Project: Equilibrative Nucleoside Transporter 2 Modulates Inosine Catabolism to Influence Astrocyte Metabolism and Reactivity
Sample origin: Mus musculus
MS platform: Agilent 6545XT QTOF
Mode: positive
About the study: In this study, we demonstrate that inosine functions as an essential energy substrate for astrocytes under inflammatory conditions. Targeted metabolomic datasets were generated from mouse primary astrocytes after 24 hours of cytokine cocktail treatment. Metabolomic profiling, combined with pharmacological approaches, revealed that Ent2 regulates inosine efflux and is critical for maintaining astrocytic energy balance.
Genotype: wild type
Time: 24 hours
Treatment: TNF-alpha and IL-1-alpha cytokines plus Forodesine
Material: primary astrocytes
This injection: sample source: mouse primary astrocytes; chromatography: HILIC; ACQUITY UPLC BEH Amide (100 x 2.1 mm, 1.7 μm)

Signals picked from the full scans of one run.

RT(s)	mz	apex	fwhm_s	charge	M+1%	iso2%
677	152.070	3.7e2	17	-	-	-
679	413.265	5.4e2	139	-	-	-
679	55.054	4.3e2	13	-	-	-
679	195.122	3.6e2	11	-	-	-
680	111.081	5.9e2	51	-	-	-
680	320.873	2.9e2	7	-	-	-
681	80.050	2.4e2	4	-	-	-
682	237.193	2.9e2	6	-	-	-
682	85.065	3.7e2	4	-	-	-
683	447.344	7.6e2	33	-	-	-
684	195.138	3.5e2	23	-	-	-
684	223.045	3.3e2	4	-	-	-
684	399.347	9.6e2	33	-	-	-
685	96.081	6.0e2	65	-	-	-
685	382.876	3.4e2	13	-	-	-
685	137.097	4.5e2	23	-	-	-
686	449.359	5.6e2	126	-	-	-
686	129.102	4.1e2	25	-	-	-
686	98.975	3.1e2	5	-	-	-
686	425.362	7.3e2	32	-	-	-
686	170.118	3.5e2	20	-	-	-
687	82.914	6.1e2	247	-	-	-
687	183.102	3.3e2	4	-	-	-
687	169.133	2.7e2	5	-	-	-
688	463.317	3.1e2	9	-	-	-
689	438.100	4.7e2	97	-	-	-
689	109.065	5.7e2	16	-	-	-
691	110.096	4.3e2	30	-	-	-
692	419.087	2.8e2	8	-	-	-
692	160.901	2.6e2	3	-	-	-
693	88.076	2.6e2	4	-	-	-
693	157.169	2.5e2	8	-	-	-
694	166.086	3.9e2	11	-	-	-
694	237.194	2.9e2	11	-	-	-
695	94.065	2.9e2	7	-	-	-
695	418.103	2.7e2	5	-	-	-
695	288.289	2.5e2	2	-	-	-
695	436.112	4.8e2	109	-	-	-
695	244.932	3.7e2	37	-	-	-
695	116.071	2.8e2	14	-	-	-
696	419.087	3.3e2	9	-	-	-
696	124.076	5.1e2	37	-	-	-
696	195.122	4.1e2	4	-	-	-
696	110.096	2.6e2	4	-	-	-
697	235.060	3.0e2	5	-	-	-
697	211.134	2.5e2	3	-	-	-
698	55.054	3.8e2	17	-	-	-
698	382.876	2.8e2	3	-	-	-
699	105.954	3.3e2	4	-	-	-
700	77.038	5.4e2	32	-	-	-
700	85.084	3.6e2	13	-	-	-
701	663.451	3.2e2	14	-	-	-
701	153.138	3.1e2	23	-	-	-
701	216.226	3.5e2	36	-	-	-
702	125.071	4.3e2	33	-	-	-
703	137.097	4.1e2	12	-	-	-
703	112.076	4.0e2	61	-	-	-
704	111.044	3.6e2	20	-	-	-
704	382.877	2.7e2	11	-	-	-
704	680.478	3.5e2	16	-	-	-
707	105.954	2.7e2	3	-	-	-
707	84.045	3.8e2	14	-	-	-
707	102.128	2.7e2	6	-	-	-
708	127.075	4.6e2	54	-	-	-
708	139.094	3.5e2	8	-	-	-
709	304.899	8.7e2	162	-	-	-
709	619.181	4.5e2	110	-	-	-
710	195.122	3.1e2	3	-	-	-
711	137.097	3.7e2	13	-	-	-
711	136.062	2.8e2	7	-	-	-
712	98.975	3.9e2	13	-	-	-
712	157.169	3.4e2	7	-	-	-
712	211.133	2.9e2	7	-	-	-
712	123.117	4.1e2	15	-	-	-
712	74.096	3.4e2	4	-	-	-
713	760.218	3.7e2	18	-	-	-
714	95.060	3.2e2	8	-	-	-
715	83.050	3.9e2	18	-	-	-
715	152.107	3.0e2	5	-	-	-
715	111.080	5.7e2	7	-	-	-
716	109.064	5.3e2	9	-	-	-
716	152.070	3.7e2	22	-	-	-
717	74.096	3.5e2	6	-	-	-
718	125.095	3.5e2	5	-	-	-
718	85.084	3.2e2	9	-	-	-
719	195.122	3.3e2	7	-	-	-
719	123.055	3.1e2	8	-	-	-
719	758.219	6.4e2	23	1	71	-
719	98.975	4.6e2	10	-	-	-
719	55.054	3.4e2	8	-	-	-
720	84.045	3.1e2	3	-	-	-
721	157.169	3.6e2	10	-	-	-
721	153.138	2.9e2	7	-	-	-
721	170.118	3.4e2	12	-	-	-
722	250.987	5.6e2	102	-	-	-
722	123.117	3.9e2	7	-	-	-
722	393.287	2.8e2	4	-	-	-
723	99.044	6.1e2	91	-	-	-
723	83.085	2.9e2	6	-	-	-
723	136.062	2.6e2	3	-	-	-
